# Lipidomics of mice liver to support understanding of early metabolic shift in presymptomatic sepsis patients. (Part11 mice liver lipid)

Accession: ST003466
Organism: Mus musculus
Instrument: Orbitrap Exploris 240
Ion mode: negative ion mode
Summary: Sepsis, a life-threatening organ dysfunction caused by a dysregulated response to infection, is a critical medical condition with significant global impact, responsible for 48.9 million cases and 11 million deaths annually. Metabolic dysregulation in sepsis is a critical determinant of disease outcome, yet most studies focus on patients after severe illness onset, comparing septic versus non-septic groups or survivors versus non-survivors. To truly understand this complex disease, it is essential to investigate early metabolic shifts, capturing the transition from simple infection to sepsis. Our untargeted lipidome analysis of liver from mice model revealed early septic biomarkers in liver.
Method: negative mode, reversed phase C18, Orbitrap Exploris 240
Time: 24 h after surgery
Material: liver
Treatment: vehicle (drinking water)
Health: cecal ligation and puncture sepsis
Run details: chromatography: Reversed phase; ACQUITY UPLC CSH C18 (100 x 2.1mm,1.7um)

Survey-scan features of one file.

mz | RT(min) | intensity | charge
696.304 | 1.43 | 1.3e5 | -
463.095 | 1.43 | 9.1e4 | -
295.228 | 1.43 | 8.8e4 | -
599.320 | 1.44 | 3.0e5 | 1
887.350 | 1.46 | 7.6e4 | -
526.134 | 1.47 | 4.7e5 | 1
517.239 | 1.47 | 3.7e5 | 1
485.338 | 1.47 | 2.8e5 | 1
437.246 | 1.47 | 2.3e5 | 1
536.163 | 1.47 | 1.9e5 | 1
489.243 | 1.47 | 1.8e5 | 1
562.111 | 1.47 | 1.4e5 | 1
549.140 | 1.47 | 8.6e4 | 1
447.275 | 1.47 | 7.6e4 | -
546.192 | 1.47 | 7.5e4 | -
678.978 | 1.48 | 2.5e5 | 1
546.281 | 1.48 | 1.8e5 | 1
608.252 | 1.48 | 1.7e5 | 1
524.299 | 1.48 | 1.3e5 | 1
676.239 | 1.48 | 8.0e4 | -
594.262 | 1.48 | 7.5e4 | -
462.080 | 1.49 | 1.6e5 | -
563.033 | 1.50 | 2.8e5 | 1
426.103 | 1.50 | 2.5e5 | 1
464.077 | 1.50 | 1.3e5 | 1
417.207 | 1.50 | 1.3e5 | 1
637.052 | 1.51 | 1.0e5 | 1
609.037 | 1.56 | 9.4e4 | 1
554.346 | 1.59 | 1.1e5 | 1
205.840 | 1.60 | 1.3e5 | -
436.283 | 1.60 | 7.7e4 | 1
219.175 | 1.64 | 1.5e5 | -
514.111 | 1.65 | 3.3e5 | 1
513.245 | 1.65 | 1.9e5 | 1
537.226 | 1.65 | 1.2e5 | -
502.138 | 1.65 | 9.0e4 | -
503.138 | 1.65 | 8.6e4 | -
519.221 | 1.66 | 3.0e5 | 1
498.192 | 1.66 | 2.0e5 | 1
501.141 | 1.66 | 1.8e5 | -
